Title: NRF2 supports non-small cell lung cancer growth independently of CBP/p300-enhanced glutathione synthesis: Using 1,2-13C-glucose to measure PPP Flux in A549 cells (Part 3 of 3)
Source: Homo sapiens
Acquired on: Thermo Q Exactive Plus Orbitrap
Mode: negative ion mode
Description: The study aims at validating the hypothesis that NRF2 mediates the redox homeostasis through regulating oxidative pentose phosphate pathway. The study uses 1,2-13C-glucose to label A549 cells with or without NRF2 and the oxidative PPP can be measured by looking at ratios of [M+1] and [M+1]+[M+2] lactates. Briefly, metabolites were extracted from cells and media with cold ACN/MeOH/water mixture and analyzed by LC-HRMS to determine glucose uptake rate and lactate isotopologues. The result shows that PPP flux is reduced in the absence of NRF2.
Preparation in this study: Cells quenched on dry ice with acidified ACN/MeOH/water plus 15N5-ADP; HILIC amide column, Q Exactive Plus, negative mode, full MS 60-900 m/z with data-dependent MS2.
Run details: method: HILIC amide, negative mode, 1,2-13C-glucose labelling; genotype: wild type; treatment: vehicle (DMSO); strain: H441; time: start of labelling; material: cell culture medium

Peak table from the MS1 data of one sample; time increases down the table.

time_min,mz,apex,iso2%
1.29,249.100,4.7e5,-
1.29,313.931,4.3e5,-
1.29,278.000,2.4e5,-
1.29,89.042,9.1e4,-
1.29,116.968,8.3e4,-
1.30,209.934,1.2e5,-
1.30,174.954,8.8e4,-
1.30,235.953,1.2e6,-
1.30,154.946,1.8e5,-
1.30,117.927,1.1e6,-
1.30,288.909,9.4e4,-
1.31,87.007,2.9e5,-
1.32,146.907,1.6e5,-
1.32,92.024,1.5e5,-
1.32,213.055,1.5e5,-
1.32,153.029,1.2e5,-
1.32,145.049,1.6e5,-
1.33,121.028,1.1e6,-
1.33,248.846,4.9e5,-
1.33,116.933,2.1e5,-
1.33,116.971,1.3e5,-
1.33,120.019,8.5e4,-
1.34,78.917,5.7e5,-
1.34,157.050,1.5e5,-
1.34,120.015,1.1e5,-
1.34,220.995,8.4e4,-
1.34,80.915,1.0e6,-
1.34,130.991,8.7e5,-
1.35,116.024,1.7e5,-
1.36,215.824,2.5e5,-
1.36,120.055,8.7e4,-
1.36,167.851,8.6e4,-
1.36,169.849,8.6e4,-
1.36,436.795,3.0e5,-
1.36,116.933,2.1e5,-
1.36,62.003,1.2e5,-
1.36,346.962,1.1e5,-
1.36,337.236,8.9e4,-
1.37,249.099,5.4e5,-
1.37,178.843,2.6e5,-
1.37,180.841,2.3e5,-
1.37,257.733,1.4e5,-
1.37,392.819,1.1e5,-
1.37,215.781,9.4e4,-
1.37,254.882,4.8e5,-
1.37,252.884,4.5e5,-
1.37,213.825,3.2e5,-
1.37,266.741,1.9e5,-
1.37,156.004,1.6e5,-
1.37,268.739,1.6e5,-
1.37,99.924,1.4e5,-
1.37,348.960,1.3e5,-
1.37,332.859,1.2e5,-
1.37,259.731,1.2e5,-
1.37,178.814,9.9e4,-
1.37,296.929,9.2e4,-
1.37,248.948,8.9e4,-
1.37,140.918,8.2e4,-
1.37,163.895,4.8e5,-
1.37,60.019,2.3e5,-
1.37,211.786,1.2e5,-
1.37,330.861,1.2e5,-
1.37,60.014,9.0e4,-
1.38,134.894,9.3e5,-
1.38,211.826,2.5e5,-
1.38,434.797,2.0e5,-
1.38,213.783,1.6e5,-
1.38,151.006,1.1e5,-
1.38,222.764,8.4e4,-
1.38,294.931,7.9e4,-
1.38,165.893,4.4e5,-
1.38,61.020,1.5e5,-
1.39,134.893,9.5e5,-
1.39,438.794,1.6e5,-
1.39,157.993,8.0e4,-
1.40,248.956,3.5e5,-
1.40,248.994,2.0e5,-
1.40,95.980,1.2e5,-
1.41,60.019,2.4e5,-
1.41,116.971,1.3e5,-
1.42,121.028,1.2e6,-
1.42,130.991,9.0e5,-
1.42,100.003,2.7e5,-
1.44,248.845,5.4e5,-
1.44,248.959,8.4e5,-
1.44,62.243,3.2e5,-
1.44,248.952,1.7e5,-
1.45,116.933,2.0e5,-
1.45,122.024,1.2e5,-
1.45,248.998,1.1e5,-
1.45,401.078,8.9e4,-
1.45,227.092,1.2e5,-
1.46,134.893,9.4e5,-
1.46,292.946,1.1e5,-
1.46,190.883,1.7e5,-
1.47,248.962,8.1e5,-
1.47,169.876,2.3e5,-
1.47,110.035,1.3e5,-
1.48,124.000,2.2e5,-
1.48,350.254,1.0e5,-
1.48,66.008,8.3e4,-
1.49,72.992,3.9e5,-
1.49,249.970,8.2e5,-
1.49,99.924,1.2e5,-
1.49,339.326,8.0e4,-
1.50,130.991,8.8e5,-
1.50,134.893,8.6e5,-
1.50,349.251,5.0e5,-
1.50,168.998,3.5e5,-
1.50,127.000,9.8e5,-
1.50,95.024,2.2e5,-
1.50,228.160,1.6e5,-
1.50,305.023,8.1e4,-
1.51,248.850,3.2e5,-
1.51,390.847,1.3e5,-
1.51,249.099,5.7e5,-
1.51,155.070,3.6e5,-
1.51,60.031,1.5e5,-
1.52,381.881,5.5e5,-
1.52,116.970,1.0e5,-
1.52,111.080,1.0e5,-
1.53,266.078,1.1e5,-
1.53,222.968,1.4e5,-
1.53,229.020,8.2e4,-
1.53,156.000,3.5e5,-
1.53,281.983,1.0e5,-
1.54,248.846,5.3e5,-
1.54,249.002,1.3e5,-
1.54,229.050,8.0e4,-
1.54,130.991,8.3e5,-
1.55,60.019,2.6e5,-
1.55,60.001,1.4e5,-
1.56,183.006,2.3e5,-
1.56,125.042,1.6e5,-
1.57,210.025,1.1e5,-
1.57,310.902,9.5e4,-
1.57,116.933,2.2e5,-
1.57,60.031,1.5e5,-
1.57,249.100,5.2e5,-
1.57,99.924,1.2e5,-
1.58,109.039,4.6e5,-
1.58,147.011,1.2e5,-
1.58,169.876,2.6e5,-
1.58,137.023,1.2e5,-
1.58,60.014,9.5e4,-
1.59,232.924,2.7e5,-
1.59,213.982,1.9e5,-
1.59,147.029,1.9e5,-
1.60,172.957,7.6e5,-
1.60,116.970,1.0e5,-
1.60,185.003,9.9e4,-
1.60,207.050,2.6e5,-
1.60,173.117,1.5e5,-
1.61,60.001,1.4e5,-
1.61,248.847,5.2e5,-
1.61,267.047,1.5e5,-
1.61,117.018,1.4e5,-
1.62,125.899,7.9e4,-
1.62,240.035,1.6e5,-
1.62,143.990,1.0e5,-
1.62,237.061,9.7e4,-
1.62,248.948,9.3e4,-
1.62,143.020,8.3e4,-
1.63,209.045,2.8e5,-
1.63,114.026,9.6e5,-
1.63,129.018,1.4e5,-
1.64,91.029,7.0e5,-
1.64,75.007,3.5e5,-
1.64,177.039,2.0e5,-
1.64,111.019,2.3e5,-
1.64,61.972,1.4e5,-
1.64,305.010,8.9e4,-
1.65,130.991,9.5e5,-
1.65,132.922,2.6e5,-
1.65,82.028,1.8e5,-
1.65,192.883,1.4e5,-
1.65,434.250,1.3e5,-
1.66,223.019,1.4e5,-
1.66,148.969,1.1e5,-
1.66,132.037,8.8e5,-
1.66,249.100,5.3e5,-
1.66,371.255,1.9e5,-
1.67,169.876,2.8e5,-
1.67,174.995,2.0e5,-
1.67,263.984,1.1e5,-
1.68,89.014,5.1e5,-
1.68,115.002,2.1e5,-
1.68,214.144,1.6e5,-
1.69,95.980,1.1e5,-
1.69,135.970,1.2e6,-
1.69,116.933,1.9e5,-
1.69,327.086,1.2e5,-
1.69,132.037,1.0e6,-
1.69,248.849,4.5e5,-
1.69,87.044,4.0e5,-
1.69,270.073,2.5e5,-
1.69,172.021,2.4e5,-
1.69,126.904,2.2e5,-
1.69,278.972,9.3e4,-
1.70,87.007,4.7e5,-
